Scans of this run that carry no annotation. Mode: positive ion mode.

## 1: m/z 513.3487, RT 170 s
DOMINANT (> 70 %): 513.3552
MINOR (10–30 %): 137.0928 383.1776 195.0614
TRACE (≤ 10 %): 495.4791 401.2606 101.0575 263.1319 286.9836 246.2025 500.2994

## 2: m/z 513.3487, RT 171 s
DOMINANT (> 70 %): 513.3526
MINOR (10–30 %): 57.0695 205.1656
TRACE (≤ 10 %): 477.3510

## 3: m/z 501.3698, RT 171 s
DOMINANT (> 70 %): 501.3707
MINOR (10–30 %): 486.3535 485.3468 228.1301 223.1552
TRACE (≤ 10 %): 360.2086 461.2505

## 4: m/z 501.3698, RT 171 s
DOMINANT (> 70 %): 501.3738
MINOR (10–30 %): 219.0481
TRACE (≤ 10 %): 222.1426 154.0891 231.1223 469.3439 393.2115 394.1446 316.2050 263.1219 71.0771 441.2179 369.7576 134.0854 197.8765 485.3316

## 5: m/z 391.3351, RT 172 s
DOMINANT (> 70 %): 57.0687
MAJOR (30–70 %): 81.0171 71.0836 94.0265 108.0409
MINOR (10–30 %): 263.1732 89.0577 133.0986 95.0371 376.2555 75.1009 85.0980 107.0827
TRACE (≤ 10 %): 97.0969 239.2413 262.1722

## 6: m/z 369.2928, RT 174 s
DOMINANT (> 70 %): 369.2953
TRACE (≤ 10 %): 301.2133

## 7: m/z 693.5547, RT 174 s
DOMINANT (> 70 %): 693.5632
TRACE (≤ 10 %): 421.3028 447.3050 625.2471 478.3202 647.4339 609.3320 80.9507 173.1282 177.1147 629.3882 590.3563 625.3978 594.3090 611.3885

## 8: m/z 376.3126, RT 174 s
DOMINANT (> 70 %): 179.0942 83.0456
MINOR (10–30 %): 110.1016 342.3541

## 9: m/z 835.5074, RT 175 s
DOMINANT (> 70 %): 835.5169
TRACE (≤ 10 %): 305.0616 140.0674 575.2025 490.2719 371.2106 832.2530 294.0991 524.4872 594.3603 665.8591 820.5833

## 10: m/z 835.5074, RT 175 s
DOMINANT (> 70 %): 835.5186
TRACE (≤ 10 %): 251.1290 743.4667 260.0584 182.0578 435.2561 617.4484 89.0556 766.1672 781.3450 443.2328 285.0280 753.4476 57.0317 790.5107 752.4471 116.0576 364.9983 549.3355 353.1819 579.2894 409.2328 537.3203 158.9580

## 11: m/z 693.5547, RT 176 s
DOMINANT (> 70 %): 693.5632
TRACE (≤ 10 %): 107.9974 251.1627 175.0679 676.4377 675.4370 405.2465 186.1242 677.4449 276.1115 451.2983 527.1875 689.3815

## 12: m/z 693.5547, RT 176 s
DOMINANT (> 70 %): 693.5617
TRACE (≤ 10 %): 185.1134 477.3267 442.2650 342.2014 239.1622 639.3511 133.0583 367.1508 453.2934 676.4465 477.3514 210.1580 638.1143 653.4309 415.3035 293.1791 600.0787 637.3240 611.4313 411.2227 610.3975

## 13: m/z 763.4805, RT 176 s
DOMINANT (> 70 %): 339.2270
MAJOR (30–70 %): 563.3585 654.5673 117.0885 259.1655 563.3900 754.5131 714.4492 654.4246 505.3405 745.4538
MINOR (10–30 %): 757.5109 157.1237 281.6897 656.0001 619.4090 710.3700 759.7402 587.6783

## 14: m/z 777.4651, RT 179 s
DOMINANT (> 70 %): 777.4737
TRACE (≤ 10 %): 716.4573 708.3387 760.5020 174.0849 385.7393 618.4224 728.6693 68.9412 773.9530

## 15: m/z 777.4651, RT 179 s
DOMINANT (> 70 %): 777.4723
TRACE (≤ 10 %): 192.1691 637.3474 715.4574 133.0883 59.0497 427.2013 386.2864 704.3653 435.2427 215.1398 730.3130 232.1650 669.4321 509.2336

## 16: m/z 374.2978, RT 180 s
DOMINANT (> 70 %): 374.3000
MINOR (10–30 %): 137.0572
TRACE (≤ 10 %): 57.0709 239.1609 191.1245 71.0886 58.0653 123.1166 293.1815 195.1333

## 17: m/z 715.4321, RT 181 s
DOMINANT (> 70 %): 715.4420
TRACE (≤ 10 %): 621.4037

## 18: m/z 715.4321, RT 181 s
DOMINANT (> 70 %): 715.4410
TRACE (≤ 10 %): 517.7177 237.1013 669.4321 443.2726 692.7250

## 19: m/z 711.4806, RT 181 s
DOMINANT (> 70 %): 711.4896
TRACE (≤ 10 %): 662.4498 257.1278 251.1589 663.4334 645.4277 636.6921 644.4307 448.3062 680.4453 374.2884 618.4417 149.0385 564.3978 677.4528 524.3965 154.8893 273.7622

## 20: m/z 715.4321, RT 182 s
DOMINANT (> 70 %): 317.2235 632.5150
MAJOR (30–70 %): 162.1550 671.4454

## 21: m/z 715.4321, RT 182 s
DOMINANT (> 70 %): 715.4413
TRACE (≤ 10 %): 93.0654 302.2174 672.4506

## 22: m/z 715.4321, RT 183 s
DOMINANT (> 70 %): 715.4390
TRACE (≤ 10 %): 469.2846 683.4069 495.3013 671.4431 642.3719 683.4357 76.0833 537.4871 523.5103 621.3987 684.4199

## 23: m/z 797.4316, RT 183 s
DOMINANT (> 70 %): 797.4362 281.0492
MAJOR (30–70 %): 507.2472 693.5425 706.4598 580.4429 481.1999
MINOR (10–30 %): 584.4536 749.4349 662.9821 268.0873 332.3337 389.2244 782.3890 757.4348 741.4658 525.2526 411.6967 780.1857
TRACE (≤ 10 %): 769.4481 450.3663 513.2895 793.6581 449.1862 503.1503

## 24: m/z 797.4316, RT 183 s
DOMINANT (> 70 %): 797.4343
MAJOR (30–70 %): 517.3911 62.9819 628.5218 161.0491 496.4189 493.2698
MINOR (10–30 %): 57.0319 515.3562 711.3831 185.1246 335.1811 546.4061 620.3906 275.2532 261.1520 64.9767 443.3070 681.4531 578.4454 400.3125 752.4280 753.4358 531.3350 507.2519 409.1329 305.1721 643.4174 795.6848 578.5093 566.3487 109.0197
TRACE (≤ 10 %): 535.2368 273.0808 782.3985 783.3854

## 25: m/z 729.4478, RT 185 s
DOMINANT (> 70 %): 87.0441 337.1862 471.6540
MAJOR (30–70 %): 435.2466 313.9463 532.7595

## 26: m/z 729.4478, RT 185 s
DOMINANT (> 70 %): 729.4562
TRACE (≤ 10 %): 591.4027

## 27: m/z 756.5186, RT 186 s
DOMINANT (> 70 %): 756.5264
TRACE (≤ 10 %): 671.4418 689.4702 169.0822 671.4915 143.1027 349.2428 691.4598 263.1622 448.3015 707.4893 379.2477 636.4268 516.8993 672.4508 308.3796 125.0963 690.4493 492.6570 185.1152 407.2748 335.2195 461.3264 135.1120 425.3083

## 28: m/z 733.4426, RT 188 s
DOMINANT (> 70 %): 733.4528
TRACE (≤ 10 %): 689.4479 730.4255 664.9132

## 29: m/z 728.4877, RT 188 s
DOMINANT (> 70 %): 728.4930 661.4297
MINOR (10–30 %): 643.4170 679.4407 466.3118 449.3143 680.4603 662.4264 57.0320 447.3267 406.2620 465.3262
TRACE (≤ 10 %): 353.2263 393.2743 663.4342 675.4395 434.2878 398.1762 712.4639 693.4749 333.2365 711.5681 589.3783 269.1759 247.1737 322.2072 153.0891 397.2813 662.9620 615.4023 626.4326 251.1742 639.4540 559.4471 644.4385 429.3159

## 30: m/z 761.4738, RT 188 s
DOMINANT (> 70 %): 761.4670
MINOR (10–30 %): 729.4375
TRACE (≤ 10 %): 508.2472 699.4388 700.4546 606.6519 745.8129 729.4913 759.1298 745.4541 595.3229 757.9489

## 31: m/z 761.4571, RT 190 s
DOMINANT (> 70 %): 507.2488 518.2973
MAJOR (30–70 %): 638.4078 759.0178 558.4017 342.1752
MINOR (10–30 %): 490.8710 221.0586 743.3787
TRACE (≤ 10 %): 759.8130

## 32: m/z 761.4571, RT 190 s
DOMINANT (> 70 %): 507.2544
MAJOR (30–70 %): 508.2518
MINOR (10–30 %): 508.2752 182.0634 126.0544 183.0633 435.2253 560.4155 437.2839 62.9809 637.3678
TRACE (≤ 10 %): 321.1928 279.7158 525.2794 346.9988 745.4731 481.2733 314.2687 408.2385 576.3605 636.5892 575.5183 521.3610 405.2399 477.2661 560.6768 759.0800 572.3952 564.0992 564.3626

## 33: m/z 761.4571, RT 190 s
DOMINANT (> 70 %): 507.2545
MINOR (10–30 %): 508.2556
TRACE (≤ 10 %): 182.0611 746.4438 452.2090 332.0933 699.4681 525.2631 582.5663 418.2207 745.4451 95.9120 193.1153 71.0083 708.4369 743.4976 317.1676 533.3010 411.2684 264.1657 371.2305 526.2773 207.0331 178.1335 108.0408 523.3796 332.2083 125.1318 707.4363 507.3556 395.1617 505.2324

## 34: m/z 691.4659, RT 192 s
DOMINANT (> 70 %): 435.2334
MAJOR (30–70 %): 691.4746
MINOR (10–30 %): 436.2422
TRACE (≤ 10 %): 437.2453 436.0270

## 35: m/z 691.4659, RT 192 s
DOMINANT (> 70 %): 435.2356
MAJOR (30–70 %): 436.2382
TRACE (≤ 10 %): 453.2484 129.0517 407.2399 97.0972 691.4692 123.0482 454.2368 172.1060 437.2352 434.2115 317.1610

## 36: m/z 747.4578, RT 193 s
DOMINANT (> 70 %): 747.4689

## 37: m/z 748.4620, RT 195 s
DOMINANT (> 70 %): 748.4631
TRACE (≤ 10 %): 730.4424 709.3574 671.4373 716.4552 704.4653

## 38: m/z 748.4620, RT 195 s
DOMINANT (> 70 %): 748.4677
MINOR (10–30 %): 730.4590
TRACE (≤ 10 %): 393.2286 655.4338 704.5071 353.3238 509.2880 731.4536 484.2449 125.0954 687.2991 616.0143 192.1068 257.7906 277.1469 731.4907 706.2928 733.8959 709.4208 517.4315 124.0355 744.8121 716.4651 746.3505 653.4956 698.4349 681.4393 732.4814

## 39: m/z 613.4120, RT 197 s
DOMINANT (> 70 %): 613.4178
TRACE (≤ 10 %): 277.8653 311.2920 277.2226 277.9195 318.2212 491.3533 599.3166 611.4142 242.2887 479.3706 610.0867

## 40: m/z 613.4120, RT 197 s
DOMINANT (> 70 %): 613.4185
TRACE (≤ 10 %): 542.2764 89.0518 609.9701 221.1147 491.2000

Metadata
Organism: Antarctic bacteria
Acquired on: Agilent QTOF
Treatment: untreated control
Medium: CGA
Dataset: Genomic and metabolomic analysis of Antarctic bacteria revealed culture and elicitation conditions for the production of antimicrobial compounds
